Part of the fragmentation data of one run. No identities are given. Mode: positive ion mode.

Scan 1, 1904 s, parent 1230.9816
184.0910 <100>; 86.0830 <16>; 983.5360 <15>; 104.0580 <14>;
198.1471 <14>; 365.0681 <11>; 800.3880 <9>; 753.8780 <8>;
437.6670 <7>; 782.5260 <7>; 620.3230 <7>; 807.7960 <7>;
574.4110 <7>; 621.2051 <7>; 860.8750 <7>; 640.5760 <7>;
846.3340 <6>; 965.4340 <6>

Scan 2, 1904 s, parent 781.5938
184.0600 <100>; 598.5530 <45>; 722.5400 <22>; 184.9660 <16>;
146.9930 <14>; 576.5001 <12>; 86.0431 <11>; 597.5161 <6>;
575.5530 <3>; 599.1500 <2>

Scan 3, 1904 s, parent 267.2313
56.9850 <100>; 95.0861 <34>; 109.0120 <34>; 96.9950 <28>;
98.9520 <25>; 249.1801 <23>; 149.0790 <23>; 119.0371 <21>;
100.9710 <20>; 68.9631 <20>; 132.9211 <19>; 83.0390 <18>;
123.0180 <18>; 225.0930 <18>; 121.0810 <18>; 164.9810 <17>;
193.0020 <16>; 147.0780 <16>

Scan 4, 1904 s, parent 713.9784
511.9310 <100>; 385.7240 <89>; 426.7910 <76>; 606.9990 <65>;
579.8311 <62>; 515.9630 <58>; 427.7710 <56>; 469.9270 <52>;
580.2111 <51>; 484.8061 <50>; 442.7810 <49>; 522.8101 <48>;
356.8170 <41>; 537.7880 <37>; 428.1290 <36>; 384.7200 <32>;
565.8450 <29>; 543.8760 <27>

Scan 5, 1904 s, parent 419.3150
171.1810 <100>; 172.0871 <71>; 71.1010 <44>; 148.9580 <42>;
150.0080 <36>; 85.0970 <34>; 56.9340 <24>; 72.0490 <19>;
150.9840 <16>; 81.0640 <11>; 88.9801 <9>; 58.0240 <9>;
123.0571 <9>; 162.9990 <8>; 96.9390 <8>; 108.9620 <7>;
199.2380 <7>; 113.9091 <6>

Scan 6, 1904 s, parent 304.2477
111.1091 <100>; 69.0791 <36>; 113.0950 <20>; 304.2510 <16>;
99.0570 <6>; 81.0610 <6>; 54.9730 <5>; 199.2100 <5>;
83.0131 <4>; 96.9551 <3>; 215.0470 <3>; 286.3270 <3>;
287.2811 <2>; 212.2560 <2>; 143.1551 <2>

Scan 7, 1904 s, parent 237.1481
56.9791 <100>; 59.0280 <79>; 219.9791 <76>; 121.0220 <72>;
179.0700 <61>; 107.0790 <58>; 109.0630 <53>; 69.0430 <50>;
135.1321 <50>; 81.0300 <45>; 181.0131 <45>; 111.0750 <44>;
219.1450 <43>; 149.0330 <41>; 123.1200 <39>; 140.8700 <38>;
161.1310 <36>; 194.8910 <35>

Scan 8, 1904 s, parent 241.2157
56.9820 <100>; 223.1360 <94>; 97.0800 <79>; 83.1160 <75>;
95.0150 <65>; 68.9980 <63>; 114.1071 <47>; 135.1200 <45>;
109.0960 <42>; 104.9890 <41>; 159.1291 <34>; 121.0510 <33>;
157.0181 <30>; 81.1090 <29>; 93.0881 <28>; 113.0461 <28>;
85.0970 <27>; 72.9300 <23>

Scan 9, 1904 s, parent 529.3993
184.1140 <100>; 511.4050 <19>; 102.1291 <10>; 86.1210 <4>;
257.9490 <2>; 346.2330 <2>

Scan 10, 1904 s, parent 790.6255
184.1320 <100>; 185.0540 <22>; 186.0291 <10>

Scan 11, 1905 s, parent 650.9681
550.9901 <100>; 509.0360 <51>; 466.8270 <41>; 523.9660 <32>;
583.0040 <29>; 424.8461 <27>; 382.8990 <20>; 358.8040 <18>;
439.7690 <16>; 632.7070 <15>; 397.8550 <13>; 400.7600 <12>;
481.8380 <12>; 398.7851 <11>; 508.6570 <10>; 482.9521 <9>;
356.9181 <8>; 184.1721 <7>

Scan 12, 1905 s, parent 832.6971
184.0760 <100>; 650.6530 <38>; 774.6151 <13>; 185.0020 <12>;
86.1190 <9>; 146.9021 <7>; 649.5130 <5>; 185.9931 <3>;
124.9481 <2>

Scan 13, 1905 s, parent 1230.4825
184.0930 <100>; 86.1000 <28>; 621.5240 <15>; 104.1160 <11>;
851.6901 <10>; 620.2390 <9>; 619.3990 <7>; 799.4160 <6>;
570.8840 <6>; 1084.3790 <5>; 562.4150 <5>; 964.9521 <5>;
907.4310 <4>; 563.8680 <4>; 364.1140 <4>; 198.8961 <4>;
909.0270 <4>; 982.4980 <4>

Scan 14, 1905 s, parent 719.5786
184.0661 <100>; 185.0370 <12>; 359.3780 <4>; 86.1161 <4>;
578.5790 <3>

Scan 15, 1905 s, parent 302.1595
98.9810 <100>; 213.1021 <11>; 102.0370 <8>; 56.9780 <6>;
163.0240 <6>; 81.0341 <5>; 202.0390 <4>; 123.0390 <4>;
69.0930 <4>; 109.1320 <3>; 71.0170 <3>; 125.0870 <3>;
140.9191 <3>; 133.0101 <2>; 256.1381 <2>; 162.0091 <2>

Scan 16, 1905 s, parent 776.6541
184.0800 <100>; 185.1010 <24>; 186.0221 <11>; 595.5381 <4>;
86.1061 <4>; 654.6110 <4>; 146.9290 <3>; 513.8881 <2>;
719.5720 <2>

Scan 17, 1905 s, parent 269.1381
99.0171 <100>; 100.0850 <59>; 54.9060 <36>; 57.0331 <30>;
71.0680 <11>; 55.9670 <10>; 85.0711 <7>; 228.1100 <6>;
59.0560 <5>; 251.9721 <5>; 157.9520 <5>; 82.9961 <5>;
213.9990 <5>; 186.1990 <4>; 101.9670 <4>; 122.8960 <4>;
155.0640 <4>; 95.0190 <4>

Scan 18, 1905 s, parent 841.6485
183.9180 <100>; 717.6890 <11>; 185.0650 <11>; 782.6900 <10>;
86.0161 <5>; 147.0140 <5>; 658.5380 <4>; 695.5591 <3>;
165.0560 <2>; 717.3850 <2>; 186.1070 <2>

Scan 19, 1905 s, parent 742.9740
184.0641 <100>; 537.9120 <36>; 619.8370 <29>; 510.8280 <26>;
453.7870 <17>; 495.7191 <13>; 411.7520 <11>; 509.7660 <9>;
525.0400 <8>; 425.7470 <8>; 496.1021 <6>; 482.7360 <6>;
483.9580 <5>; 424.6811 <5>; 684.1340 <5>; 577.8140 <5>;
383.6910 <4>; 86.0610 <4>

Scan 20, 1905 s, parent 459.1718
159.0620 <100>; 226.0981 <57>; 383.2421 <53>; 167.0380 <53>;
148.9881 <48>; 240.1060 <38>; 224.9590 <35>; 299.8940 <30>;
238.9340 <29>; 221.0260 <25>; 149.9740 <25>; 298.9850 <21>;
222.1050 <21>; 296.0201 <20>; 300.1970 <18>; 72.9481 <16>;
313.9471 <15>; 118.9950 <14>

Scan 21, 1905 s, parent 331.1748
99.0810 <100>; 229.0770 <20>; 271.0050 <15>; 54.9901 <12>;
81.0611 <11>; 177.0420 <10>; 116.9940 <9>; 108.0380 <9>;
73.0140 <8>; 95.0570 <6>; 70.9880 <6>; 108.8671 <4>;
149.0600 <4>; 203.0041 <4>; 56.9970 <4>; 83.0230 <3>;
68.9290 <3>; 257.2740 <3>

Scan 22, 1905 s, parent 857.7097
184.1010 <100>; 619.3911 <29>; 674.5380 <24>; 185.0180 <15>;
86.1080 <12>; 257.9570 <10>; 103.9591 <8>; 185.9981 <5>;
798.5370 <5>; 560.2650 <5>; 798.9080 <4>; 146.9880 <3>;
224.0441 <3>; 163.0201 <3>; 675.0220 <3>; 766.1970 <3>;
283.9911 <3>; 361.1310 <3>

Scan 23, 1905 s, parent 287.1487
99.0250 <100>; 68.9520 <27>; 269.0650 <24>; 111.0560 <22>;
54.9740 <20>; 175.0341 <14>; 73.0490 <11>; 123.0271 <11>;
109.1060 <10>; 170.9881 <9>; 81.0450 <9>; 217.9140 <9>;
117.0260 <8>; 259.1590 <8>; 125.0631 <8>; 231.0681 <8>;
163.1830 <7>; 143.0300 <6>

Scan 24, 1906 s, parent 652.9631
552.9950 <100>; 510.8840 <49>; 525.8840 <43>; 384.7340 <35>;
426.8780 <29>; 469.0540 <26>; 483.7940 <24>; 468.6840 <17>;
585.0010 <16>; 400.7840 <14>; 356.7250 <12>; 399.9430 <9>;
441.9380 <8>; 511.4431 <7>; 264.2110 <7>; 399.3931 <6>;
514.6250 <6>; 357.0940 <5>

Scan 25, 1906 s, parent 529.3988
184.0760 <100>; 104.0881 <71>; 184.9530 <22>; 512.4061 <18>;
105.1210 <17>; 369.3250 <11>; 102.1011 <7>; 85.9810 <5>;
285.2321 <3>; 85.1210 <2>; 446.2650 <2>; 103.1410 <2>;
123.0600 <2>

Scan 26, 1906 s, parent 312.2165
240.0410 <100>; 222.1100 <79>; 57.0171 <73>; 249.1860 <57>;
221.1380 <37>; 226.0340 <36>; 239.0670 <33>; 267.2290 <30>;
224.9600 <24>; 165.0521 <21>; 149.0470 <17>; 73.0410 <16>;
91.0640 <16>; 151.0580 <13>; 121.0540 <11>; 111.1030 <11>;
123.0960 <9>; 132.9330 <9>

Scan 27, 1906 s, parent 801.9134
183.8180 <100>; 184.1330 <50>; 86.9580 <26>; 183.2350 <19>;
264.2891 <6>; 104.9500 <6>; 783.7810 <4>; 600.6671 <4>

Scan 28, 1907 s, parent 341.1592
99.0571 <100>; 90.9520 <53>; 73.0130 <50>; 324.9100 <17>;
54.9880 <14>; 56.9800 <11>; 81.0350 <7>; 71.0121 <6>;
83.1130 <4>; 94.9781 <4>; 84.9861 <4>; 269.1710 <3>;
110.9771 <3>; 109.1431 <3>; 97.0450 <3>; 75.0750 <2>;
295.1591 <2>; 121.0020 <2>

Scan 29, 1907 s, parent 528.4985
102.0971 <100>; 184.0341 <16>; 104.1020 <15>; 85.0580 <6>;
133.1130 <4>; 86.0440 <3>; 472.2471 <3>; 70.9851 <3>;
510.2921 <3>; 457.4070 <2>

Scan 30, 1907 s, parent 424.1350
99.0421 <100>; 424.1300 <10>; 89.0890 <7>; 57.0830 <7>;
378.6520 <6>; 381.9530 <5>; 352.0740 <4>; 101.0440 <4>;
239.0690 <4>; 85.0331 <4>; 83.0220 <4>; 324.1060 <4>;
284.0530 <3>; 184.0140 <3>; 123.0820 <3>; 111.0640 <3>;
283.0450 <3>; 388.3510 <3>

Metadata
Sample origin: Homo sapiens
MS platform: Orbitrap Eclipse
Material: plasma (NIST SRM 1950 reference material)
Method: MS/MS in quadrupole linear ion trap
Project: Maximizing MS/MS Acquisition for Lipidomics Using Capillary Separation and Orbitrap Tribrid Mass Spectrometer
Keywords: lipidomics, nanoLC, tribrid instrument
MassIVE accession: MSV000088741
